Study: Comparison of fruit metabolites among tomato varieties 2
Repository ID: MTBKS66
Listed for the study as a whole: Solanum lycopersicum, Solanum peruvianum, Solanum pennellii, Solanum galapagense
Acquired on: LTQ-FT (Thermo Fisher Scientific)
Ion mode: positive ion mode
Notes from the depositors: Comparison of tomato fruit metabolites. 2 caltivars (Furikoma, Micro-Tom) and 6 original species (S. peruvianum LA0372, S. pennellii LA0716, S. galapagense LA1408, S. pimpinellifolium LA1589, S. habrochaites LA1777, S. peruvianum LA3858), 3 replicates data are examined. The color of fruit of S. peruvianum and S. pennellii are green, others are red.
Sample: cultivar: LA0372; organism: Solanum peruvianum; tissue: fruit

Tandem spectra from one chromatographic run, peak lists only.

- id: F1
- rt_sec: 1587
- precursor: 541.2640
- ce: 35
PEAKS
- 404.739 | 49
- 456.144 | 86
- 482.114 | 77
- 483.798 | 57
- 491.331 | 999
- 497.743 | 295
- 498.509 | 46
- 509.714 | 627
- 519.726 | 59
- 525.462 | 360
- 526.101 | 75
- 528.991 | 68
- 533.234 | 40

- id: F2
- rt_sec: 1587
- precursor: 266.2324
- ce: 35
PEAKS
- 131.070 | 91
- 138.033 | 43
- 145.051 | 42
- 166.129 | 130
- 188.224 | 47
- 202.078 | 494
- 222.168 | 149
- 223.038 | 67
- 237.997 | 762
- 248.084 | 52
- 249.153 | 493
- 257.870 | 999

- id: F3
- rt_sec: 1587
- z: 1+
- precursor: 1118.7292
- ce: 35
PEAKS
- 487.461 | 480
- 650.538 | 343
- 790.370 | 619
- 956.736 | 999

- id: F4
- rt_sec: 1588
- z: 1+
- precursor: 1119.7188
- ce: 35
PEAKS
- 579.037 | 535
- 580.910 | 263
- 718.292 | 679
- 768.603 | 408
- 769.559 | 446
- 911.070 | 999
- 956.105 | 263
- 957.387 | 632
- 1085.824 | 686

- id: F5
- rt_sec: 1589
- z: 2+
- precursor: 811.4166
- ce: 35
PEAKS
- 665.731 | 44
- 666.366 | 122
- 680.239 | 453
- 680.967 | 137
- 722.968 | 171
- 728.084 | 66
- 736.749 | 999
- 737.506 | 337
- 788.531 | 227
- 793.316 | 61
- 794.190 | 63
- 995.551 | 46
- 1066.494 | 76
- 1164.495 | 74
- 1165.592 | 198
- 1166.509 | 57
- 1222.559 | 83

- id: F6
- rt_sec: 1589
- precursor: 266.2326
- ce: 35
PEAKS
- 165.998 | 115
- 167.050 | 90
- 174.041 | 73
- 202.041 | 630
- 222.279 | 119
- 223.256 | 60
- 237.977 | 999
- 239.178 | 47
- 248.225 | 79
- 258.240 | 341

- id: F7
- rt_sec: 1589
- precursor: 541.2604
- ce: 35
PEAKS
- 404.843 | 61
- 453.662 | 81
- 456.325 | 82
- 474.870 | 102
- 482.129 | 56
- 483.803 | 51
- 491.362 | 999
- 497.711 | 217
- 498.395 | 63
- 509.719 | 699
- 524.748 | 71
- 525.621 | 427
- 529.394 | 72

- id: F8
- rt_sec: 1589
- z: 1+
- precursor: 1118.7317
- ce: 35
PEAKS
- 795.078 | 219
- 1082.553 | 112
- 1096.326 | 999
- 1100.817 | 404
- 1103.346 | 551

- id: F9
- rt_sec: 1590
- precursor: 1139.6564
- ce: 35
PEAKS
- 1081.542 | 999
- 1121.513 | 390

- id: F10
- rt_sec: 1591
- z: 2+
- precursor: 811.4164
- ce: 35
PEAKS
- 666.203 | 98
- 666.923 | 54
- 680.232 | 499
- 680.972 | 155
- 722.784 | 122
- 723.470 | 59
- 728.145 | 63
- 736.794 | 999
- 737.432 | 305
- 788.312 | 178
- 789.002 | 80
- 793.725 | 98
- 1065.498 | 55
- 1066.506 | 70
- 1164.527 | 92
- 1165.511 | 192
- 1166.551 | 73
- 1222.553 | 85

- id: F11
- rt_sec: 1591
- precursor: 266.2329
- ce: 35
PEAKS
- 166.046 | 134
- 167.102 | 54
- 174.053 | 66
- 202.050 | 385
- 222.124 | 261
- 224.875 | 45
- 237.904 | 721
- 239.035 | 89
- 249.063 | 360
- 257.783 | 999

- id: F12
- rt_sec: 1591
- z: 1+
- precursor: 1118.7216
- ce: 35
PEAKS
- 543.028 | 911
- 610.264 | 447
- 833.310 | 366
- 845.411 | 909
- 1020.536 | 999
- 1032.937 | 382
- 1082.408 | 743

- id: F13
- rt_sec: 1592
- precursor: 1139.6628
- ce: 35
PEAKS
- 1081.566 | 999
- 1082.631 | 46
- 1121.554 | 397

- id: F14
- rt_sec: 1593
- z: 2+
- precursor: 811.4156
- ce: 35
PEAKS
- 666.201 | 114
- 680.233 | 451
- 681.009 | 123
- 722.811 | 81
- 723.566 | 44
- 727.991 | 50
- 736.821 | 999
- 737.537 | 236
- 788.514 | 214
- 793.980 | 64
- 802.180 | 43
- 1065.468 | 41
- 1066.491 | 79
- 1164.565 | 87
- 1165.534 | 186
- 1166.637 | 61
- 1222.666 | 61

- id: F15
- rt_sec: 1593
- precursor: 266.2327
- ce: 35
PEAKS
- 166.116 | 76
- 167.126 | 51
- 174.026 | 60
- 201.980 | 448
- 222.154 | 198
- 223.166 | 90
- 224.983 | 60
- 237.991 | 999
- 248.241 | 55
- 249.040 | 53
- 258.290 | 328

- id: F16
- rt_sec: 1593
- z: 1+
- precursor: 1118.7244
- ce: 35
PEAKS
- 350.097 | 142
- 447.910 | 172
- 462.909 | 185
- 524.443 | 215
- 644.213 | 340
- 878.213 | 194
- 956.409 | 353
- 981.065 | 334
- 1058.677 | 414
- 1086.393 | 153
- 1100.484 | 999

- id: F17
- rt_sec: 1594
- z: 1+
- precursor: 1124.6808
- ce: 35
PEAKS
- 995.619 | 59
- 1066.531 | 999
- 1106.662 | 242

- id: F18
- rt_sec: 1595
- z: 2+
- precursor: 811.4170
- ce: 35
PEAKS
- 666.227 | 112
- 680.227 | 433
- 681.053 | 132
- 722.975 | 157
- 728.014 | 65
- 736.831 | 999
- 737.628 | 269
- 788.324 | 124
- 788.988 | 53
- 793.713 | 85
- 994.385 | 43
- 1066.510 | 52
- 1164.548 | 85
- 1165.575 | 153
- 1166.521 | 67
- 1222.529 | 81

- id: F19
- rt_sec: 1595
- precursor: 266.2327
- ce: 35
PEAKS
- 166.083 | 102
- 167.111 | 66
- 174.128 | 59
- 201.956 | 639
- 222.142 | 99
- 223.018 | 44
- 225.194 | 63
- 237.944 | 999
- 249.211 | 42
- 250.746 | 43
- 257.912 | 595

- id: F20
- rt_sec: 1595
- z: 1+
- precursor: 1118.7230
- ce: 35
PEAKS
- 541.440 | 412
- 682.671 | 325
- 795.481 | 338
- 956.330 | 466
- 1082.459 | 591
- 1086.123 | 999
- 1099.571 | 354
- 1100.681 | 194

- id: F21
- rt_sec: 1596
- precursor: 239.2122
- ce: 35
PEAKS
- 115.096 | 168
- 153.948 | 213
- 161.024 | 290
- 175.083 | 448
- 177.056 | 221
- 179.128 | 148
- 193.007 | 267
- 195.198 | 346
- 196.245 | 308
- 198.166 | 185
- 202.094 | 468
- 203.151 | 299
- 204.023 | 241
- 208.086 | 223
- 209.221 | 481
- 218.766 | 296
- 221.129 | 999
- 222.200 | 306

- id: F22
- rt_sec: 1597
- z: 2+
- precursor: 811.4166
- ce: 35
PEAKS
- 666.220 | 114
- 680.237 | 386
- 680.997 | 127
- 722.787 | 103
- 736.313 | 123
- 736.995 | 999
- 737.872 | 73
- 788.481 | 179
- 793.287 | 43
- 794.098 | 80
- 1066.482 | 82
- 1164.514 | 65
- 1165.563 | 140
- 1166.519 | 49
- 1221.598 | 45
- 1222.565 | 62

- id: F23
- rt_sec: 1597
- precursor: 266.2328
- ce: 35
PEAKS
- 166.106 | 109
- 166.984 | 50
- 173.959 | 57
- 201.992 | 542
- 222.120 | 142
- 223.127 | 51
- 225.058 | 49
- 237.949 | 999
- 249.205 | 134
- 258.288 | 234

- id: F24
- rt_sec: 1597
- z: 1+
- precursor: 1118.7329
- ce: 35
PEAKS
- 516.290 | 420
- 668.191 | 659
- 697.234 | 327
- 732.169 | 928
- 932.320 | 256
- 936.213 | 972
- 942.153 | 818
- 956.521 | 342
- 1088.131 | 999
- 1100.938 | 938

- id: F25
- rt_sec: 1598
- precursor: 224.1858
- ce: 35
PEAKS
- 154.136 | 53
- 160.962 | 113
- 178.075 | 78
- 181.148 | 93
- 183.029 | 450
- 193.197 | 137
- 195.925 | 69
- 196.944 | 157
- 199.049 | 97
- 206.038 | 78
- 207.129 | 729
- 208.131 | 999
- 210.210 | 113

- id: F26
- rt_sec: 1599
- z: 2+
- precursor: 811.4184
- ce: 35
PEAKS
- 666.245 | 135
- 666.906 | 52
- 679.909 | 152
- 680.515 | 590
- 722.491 | 47
- 723.113 | 124
- 736.796 | 999
- 737.591 | 406
- 788.526 | 233
- 793.794 | 124
- 1065.506 | 55
- 1066.549 | 82
- 1164.652 | 74
- 1165.578 | 179
- 1166.529 | 58
- 1222.589 | 84

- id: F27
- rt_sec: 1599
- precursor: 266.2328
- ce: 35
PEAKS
- 166.000 | 147
- 167.074 | 112
- 174.140 | 104
- 195.057 | 44
- 202.031 | 647
- 222.127 | 109
- 223.239 | 81
- 225.115 | 83
- 230.053 | 50
- 238.031 | 999
- 248.169 | 42
- 248.995 | 84
- 258.303 | 369

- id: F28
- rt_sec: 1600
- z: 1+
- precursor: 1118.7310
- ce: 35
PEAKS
- 367.268 | 359
- 570.123 | 622
- 666.120 | 999
- 842.766 | 431
- 883.887 | 316
- 956.728 | 512
- 1045.755 | 761

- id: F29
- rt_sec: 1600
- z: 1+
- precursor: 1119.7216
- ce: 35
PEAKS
- 327.108 | 132
- 744.312 | 122
- 770.971 | 298
- 794.855 | 999
- 893.980 | 132
- 956.968 | 360
- 971.958 | 121
- 999.341 | 251
- 1077.647 | 440
- 1091.535 | 430
- 1101.705 | 101

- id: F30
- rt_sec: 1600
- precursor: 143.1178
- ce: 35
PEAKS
- 97.121 | 92
- 102.077 | 234
- 107.131 | 65
- 125.126 | 999

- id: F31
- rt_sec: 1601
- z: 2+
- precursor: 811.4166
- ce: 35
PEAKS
- 666.462 | 140
- 680.278 | 442
- 681.249 | 113
- 722.925 | 155
- 727.785 | 45
- 728.616 | 49
- 736.781 | 999
- 737.481 | 349
- 788.583 | 209
- 793.226 | 52
- 794.024 | 131
- 1065.441 | 47
- 1066.525 | 55
- 1164.463 | 62
- 1165.485 | 193
- 1166.557 | 44
- 1221.500 | 45
- 1222.552 | 73

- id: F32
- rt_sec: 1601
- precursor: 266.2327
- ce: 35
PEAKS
- 167.176 | 60
- 195.079 | 41
- 201.981 | 613
- 222.270 | 145
- 223.067 | 78
- 225.000 | 80
- 238.009 | 999
- 248.129 | 84
- 249.095 | 76
- 258.023 | 786

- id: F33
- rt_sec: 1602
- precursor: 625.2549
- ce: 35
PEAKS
- 460.161 | 53
- 488.106 | 999
- 607.223 | 73

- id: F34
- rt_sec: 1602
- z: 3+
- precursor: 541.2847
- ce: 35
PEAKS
- 491.375 | 113
- 509.736 | 84
- 525.648 | 64
- 680.086 | 41
- 736.542 | 999

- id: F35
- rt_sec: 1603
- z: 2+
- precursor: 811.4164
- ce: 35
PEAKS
- 666.188 | 159
- 680.424 | 761
- 681.471 | 58
- 722.784 | 162
- 723.514 | 60
- 728.160 | 49
- 736.787 | 999
- 737.489 | 399
- 788.364 | 215
- 789.062 | 87
- 793.880 | 69
- 802.046 | 60
- 995.471 | 49
- 1066.478 | 97
- 1164.436 | 88
- 1165.456 | 270
- 1166.509 | 75
- 1222.516 | 99

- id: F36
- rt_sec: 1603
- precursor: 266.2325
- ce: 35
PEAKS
- 166.022 | 143
- 166.969 | 103
- 174.011 | 114
- 202.086 | 580
- 222.075 | 181
- 223.147 | 77
- 237.974 | 999
- 248.310 | 53
- 249.255 | 116
- 257.893 | 930

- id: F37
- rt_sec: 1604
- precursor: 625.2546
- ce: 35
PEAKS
- 413.279 | 82
- 460.257 | 46
- 488.120 | 999
- 607.323 | 135

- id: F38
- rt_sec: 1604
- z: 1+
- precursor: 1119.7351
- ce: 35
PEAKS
- 354.177 | 762
- 695.445 | 624
- 890.680 | 140
- 990.614 | 355
- 1013.610 | 999
- 1044.689 | 156
- 1102.114 | 705

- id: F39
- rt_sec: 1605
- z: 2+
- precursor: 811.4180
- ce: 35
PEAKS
- 666.254 | 136
- 680.230 | 463
- 680.920 | 142
- 722.641 | 92
- 727.783 | 49
- 736.763 | 999
- 737.498 | 357
- 788.532 | 175
- 793.737 | 99
- 802.091 | 51
- 995.564 | 44
- 1065.397 | 53
- 1066.400 | 87
- 1164.558 | 93
- 1165.516 | 148
- 1166.474 | 77
- 1222.514 | 79

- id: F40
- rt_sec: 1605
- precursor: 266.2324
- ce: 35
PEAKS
- 166.015 | 103
- 167.098 | 45
- 174.060 | 53
- 202.065 | 536
- 222.189 | 139
- 223.079 | 45
- 225.006 | 70
- 237.945 | 999
- 248.156 | 76
- 251.056 | 74

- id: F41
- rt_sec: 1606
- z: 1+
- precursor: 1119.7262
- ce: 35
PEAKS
- 391.137 | 399
- 426.865 | 476
- 457.546 | 267
- 794.392 | 154
- 957.201 | 999
- 1021.651 | 798
- 1087.949 | 410

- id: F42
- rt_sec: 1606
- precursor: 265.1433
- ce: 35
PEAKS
- 99.995 | 347
- 131.133 | 142
- 138.079 | 192
- 163.159 | 166
- 167.096 | 205
- 170.988 | 198
- 174.173 | 382
- 174.995 | 266
- 178.132 | 122
- 194.247 | 113
- 205.037 | 515
- 219.121 | 135
- 221.218 | 256
- 223.032 | 130
- 238.119 | 999
- 240.208 | 119
- 247.215 | 649
- 256.785 | 180

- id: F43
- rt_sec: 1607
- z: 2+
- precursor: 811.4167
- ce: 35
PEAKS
- 665.946 | 56
- 666.560 | 136
- 680.252 | 542
- 680.996 | 171
- 722.800 | 128
- 723.460 | 62
- 728.142 | 48
- 736.788 | 999
- 737.477 | 319
- 788.285 | 178
- 789.024 | 73
- 793.674 | 76
- 1065.338 | 51
- 1066.435 | 90
- 1164.449 | 69
- 1165.571 | 217
- 1166.492 | 76
- 1222.539 | 97

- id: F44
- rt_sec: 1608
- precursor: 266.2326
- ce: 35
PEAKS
- 166.034 | 107
- 167.002 | 62
- 202.051 | 528
- 222.218 | 160
- 225.108 | 61
- 238.047 | 999
- 249.251 | 58
- 257.953 | 625

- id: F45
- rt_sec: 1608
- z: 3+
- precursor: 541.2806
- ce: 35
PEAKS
- 491.403 | 135
- 497.916 | 41
- 509.732 | 108
- 525.701 | 76
- 736.513 | 999

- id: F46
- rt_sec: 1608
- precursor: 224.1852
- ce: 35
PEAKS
- 147.154 | 64
- 159.073 | 160
- 160.881 | 43
- 163.002 | 75
- 168.200 | 116
- 177.927 | 57
- 182.179 | 79
- 183.020 | 230
- 187.188 | 66
- 189.182 | 197
- 190.044 | 85
- 196.140 | 73
- 197.131 | 474
- 206.096 | 141
- 207.112 | 999
- 208.075 | 471
- 210.168 | 48

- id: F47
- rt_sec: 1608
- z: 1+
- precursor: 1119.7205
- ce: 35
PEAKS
- 665.250 | 365
- 695.581 | 278
- 755.257 | 956
- 816.212 | 175
- 860.555 | 488
- 922.740 | 573
- 990.110 | 430
- 1047.615 | 161
- 1088.030 | 999
- 1099.963 | 350

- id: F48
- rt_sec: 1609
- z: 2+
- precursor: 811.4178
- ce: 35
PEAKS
- 666.234 | 132
- 666.952 | 59
- 680.237 | 467
- 680.971 | 160
- 722.766 | 149
- 723.420 | 40
- 728.449 | 69
- 736.747 | 999
- 737.424 | 276
- 788.552 | 243
- 794.021 | 105
- 1065.396 | 56
- 1066.406 | 88
- 1164.710 | 100
- 1165.545 | 210
- 1166.623 | 55
- 1221.733 | 41
- 1222.553 | 85

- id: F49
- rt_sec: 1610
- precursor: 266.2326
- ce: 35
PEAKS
- 166.183 | 147
- 167.068 | 65
- 173.948 | 99
- 202.063 | 530
- 222.232 | 183
- 223.080 | 54
- 225.127 | 46
- 237.964 | 999
- 239.057 | 49
- 248.030 | 42
- 249.014 | 189
- 257.884 | 869

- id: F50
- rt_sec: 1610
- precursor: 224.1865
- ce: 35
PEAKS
- 182.976 | 545
- 197.073 | 48
- 199.123 | 42
- 200.894 | 60
- 206.145 | 65
- 207.172 | 999
- 208.173 | 739
- 210.042 | 62
- 215.100 | 102

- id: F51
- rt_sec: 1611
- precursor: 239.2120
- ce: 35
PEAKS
- 89.059 | 265
- 95.070 | 169
- 108.971 | 238
- 120.914 | 127
- 133.094 | 497
- 139.093 | 236
- 165.980 | 126
- 167.133 | 317
- 183.128 | 143
- 197.168 | 421
- 197.965 | 203
- 204.053 | 381
- 210.992 | 607
- 217.012 | 416
- 221.250 | 999
- 223.262 | 343
- 224.122 | 379
- 228.794 | 180

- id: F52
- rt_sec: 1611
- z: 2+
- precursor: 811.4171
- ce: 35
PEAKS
- 666.601 | 109
- 680.265 | 534
- 680.972 | 168
- 722.880 | 125
- 728.504 | 52
- 736.852 | 999
- 737.527 | 308
- 788.513 | 237
- 793.404 | 51
- 794.219 | 125
- 995.421 | 65
- 1065.414 | 65
- 1066.378 | 92
- 1164.454 | 69
- 1165.501 | 191
- 1166.573 | 59
- 1222.524 | 94

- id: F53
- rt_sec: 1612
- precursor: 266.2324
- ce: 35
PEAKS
- 166.147 | 82
- 167.087 | 76
- 174.060 | 111
- 202.008 | 621
- 222.171 | 147
- 223.158 | 90
- 224.966 | 59
- 237.945 | 999
- 249.078 | 51
- 257.944 | 624

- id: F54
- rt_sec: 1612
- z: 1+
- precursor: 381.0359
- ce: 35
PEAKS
- 311.977 | 309
- 312.996 | 999

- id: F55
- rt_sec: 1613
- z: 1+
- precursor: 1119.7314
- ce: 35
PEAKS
- 716.612 | 186
- 795.641 | 999
- 957.081 | 240
- 1005.357 | 410
- 1101.704 | 471

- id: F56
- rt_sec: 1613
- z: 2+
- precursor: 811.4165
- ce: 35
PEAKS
- 665.772 | 40
- 666.517 | 129
- 680.237 | 454
- 680.985 | 144
- 723.072 | 129
- 727.789 | 43
- 736.451 | 212
- 737.067 | 999
- 788.465 | 230
- 793.266 | 55
- 793.945 | 74
- 1066.470 | 70
- 1164.409 | 73
- 1165.500 | 171
- 1166.523 | 66
- 1222.567 | 79

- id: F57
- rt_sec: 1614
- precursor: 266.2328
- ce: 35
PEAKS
- 166.066 | 52
- 167.037 | 73
- 174.100 | 66
- 195.052 | 50
- 202.007 | 578
- 222.167 | 174
- 223.106 | 86
- 224.916 | 43
- 237.981 | 999
- 249.172 | 156
- 257.886 | 695

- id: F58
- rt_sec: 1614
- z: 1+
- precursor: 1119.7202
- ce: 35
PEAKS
- 463.091 | 587
- 486.348 | 677
- 641.569 | 437
- 877.254 | 239
- 957.042 | 481
- 981.171 | 999
- 1038.197 | 217
- 1053.179 | 197
- 1073.138 | 537
- 1083.301 | 523
- 1101.106 | 756

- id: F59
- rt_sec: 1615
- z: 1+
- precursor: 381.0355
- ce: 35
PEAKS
- 311.974 | 311
- 313.017 | 999

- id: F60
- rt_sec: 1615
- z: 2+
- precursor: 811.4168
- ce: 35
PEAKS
- 666.541 | 83
- 680.246 | 402
- 680.848 | 87
- 723.042 | 100
- 727.686 | 43
- 736.920 | 999
- 788.447 | 192
- 793.221 | 42
- 794.035 | 77
- 995.502 | 42
- 1066.461 | 61
- 1164.468 | 62
- 1165.514 | 172
- 1166.589 | 52
- 1222.451 | 71
